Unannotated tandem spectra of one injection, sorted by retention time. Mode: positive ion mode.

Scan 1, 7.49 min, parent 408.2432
152.061: 6
175.018: 4
207.179: 3
233.036: 11
251.048: 100
252.050: 34
269.056: 5
391.205: 6
393.350: 3

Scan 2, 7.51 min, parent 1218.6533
111.050: 20
123.042: 21
177.093: 100
179.089: 23
201.111: 21
207.050: 35
273.165: 31
338.105: 24
358.925: 21
377.195: 29
441.220: 33
619.401: 21
623.296: 21
695.366: 45
696.367: 27
745.345: 21
799.388: 45
841.410: 35
843.418: 23
895.464: 27
945.463: 31
946.437: 27
999.490: 35
1000.479: 24
1213.625: 33
1213.683: 33
1214.668: 43
1215.698: 23

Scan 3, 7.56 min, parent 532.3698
107.045: 9
107.085: 11
134.086: 8
141.119: 11
141.166: 9
163.148: 11
168.004: 9
197.236: 9
239.152: 16
247.244: 8
254.902: 9
275.142: 8
277.215: 8
290.831: 9
291.126: 8
311.288: 8
327.212: 8
337.283: 10
376.685: 11
435.368: 100
436.371: 31
437.364: 8
452.391: 51
453.081: 11
453.402: 22
474.284: 10
496.402: 11
529.345: 10

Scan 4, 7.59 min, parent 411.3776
97.098: 45
103.054: 43
107.084: 40
139.147: 40
145.098: 40
148.987: 43
152.068: 45
154.070: 45
209.138: 47
215.021: 43
238.169: 77
251.047: 100
252.051: 28
255.156: 49
265.119: 40
311.295: 43
314.260: 40
322.225: 49
337.312: 40
354.288: 43
387.257: 43
393.347: 57
394.358: 40
394.403: 28
395.391: 38
409.308: 47
409.401: 40

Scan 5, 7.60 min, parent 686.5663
133.089: 57
161.113: 36
177.112: 54
199.128: 39
205.146: 36
208.138: 36
223.159: 33
227.125: 48
247.122: 33
265.170: 33
267.178: 36
299.297: 33
341.775: 34
345.213: 37
387.346: 33
388.277: 36
390.276: 34
433.239: 33
459.282: 40
623.058: 34
645.838: 33
668.071: 37
669.518: 100
670.517: 66
680.982: 52
681.464: 58
682.474: 34
683.197: 33

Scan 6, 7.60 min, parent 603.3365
95.086: 53
117.090: 74
142.932: 50
151.044: 61
160.117: 58
185.096: 63
214.116: 68
215.143: 100
240.087: 50
290.733: 55
311.180: 68
331.155: 50
361.230: 61
365.143: 45
388.801: 50
483.354: 66
484.368: 58
499.352: 45
523.364: 61
538.785: 55

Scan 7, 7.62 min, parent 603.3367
133.091: 16
141.110: 15
142.939: 34
151.034: 25
177.116: 17
199.131: 18
221.071: 16
239.088: 41
265.101: 51
271.223: 15
275.018: 15
287.147: 17
298.164: 16
329.222: 19
347.252: 21
366.133: 16
367.305: 18
411.350: 16
427.338: 23
436.315: 19
455.333: 22
483.368: 100
484.372: 55
499.364: 61
500.358: 25
523.356: 28
525.378: 19
525.445: 18

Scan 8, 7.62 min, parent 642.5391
133.086: 33
134.088: 37
139.044: 32
149.057: 35
175.094: 33
177.114: 53
221.146: 36
277.215: 33
311.218: 31
333.260: 35
337.232: 55
357.343: 37
358.342: 32
371.233: 53
395.359: 31
404.280: 31
415.252: 37
433.161: 33
501.370: 84
524.827: 31
527.390: 69
625.485: 100
626.483: 76
636.953: 84
637.447: 56
637.759: 33
639.367: 45
639.424: 31

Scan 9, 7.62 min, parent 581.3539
177.111: 4
283.261: 22
284.266: 7
480.407: 3
496.434: 3
497.415: 3
498.427: 3
501.376: 100
502.380: 31
503.382: 4
565.434: 5
579.344: 3
579.424: 5

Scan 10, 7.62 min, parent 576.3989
107.087: 7
124.991: 6
145.100: 6
146.074: 7
157.155: 6
167.036: 6
193.092: 6
197.233: 6
205.026: 6
261.139: 7
283.173: 10
285.176: 8
285.279: 8
332.220: 6
343.313: 7
365.129: 6
475.334: 6
479.392: 100
480.395: 17
481.409: 7
496.420: 90
497.423: 39
498.424: 8
499.432: 8
501.374: 28
515.849: 7
535.339: 8
573.376: 10

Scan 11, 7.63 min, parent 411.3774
95.082: 61
97.068: 53
105.076: 68
121.063: 58
127.995: 58
143.086: 66
147.117: 53
148.085: 58
151.145: 50
153.077: 58
159.128: 50
161.133: 58
165.168: 53
172.027: 50
175.150: 55
177.094: 76
217.203: 82
226.061: 50
250.301: 68
251.033: 66
252.050: 68
256.211: 66
308.171: 53
315.222: 58
316.265: 53
372.256: 53
390.213: 53
409.288: 100

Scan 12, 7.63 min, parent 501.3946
105.033: 39
133.153: 37
175.026: 44
179.153: 50
209.106: 37
224.118: 37
231.125: 35
248.906: 41
254.188: 43
270.212: 41
303.141: 37
311.166: 30
312.296: 35
313.277: 39
343.176: 39
343.213: 37
416.080: 41
431.228: 31
457.326: 100
458.333: 28
459.309: 48
459.339: 39
461.140: 35
469.344: 30
486.398: 37
498.362: 52
499.343: 54
499.379: 31

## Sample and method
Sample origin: Homo sapiens
Acquired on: maXis
Study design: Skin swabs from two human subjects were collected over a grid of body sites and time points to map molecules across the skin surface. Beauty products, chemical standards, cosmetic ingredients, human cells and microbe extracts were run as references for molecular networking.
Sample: material: skin swab
Project: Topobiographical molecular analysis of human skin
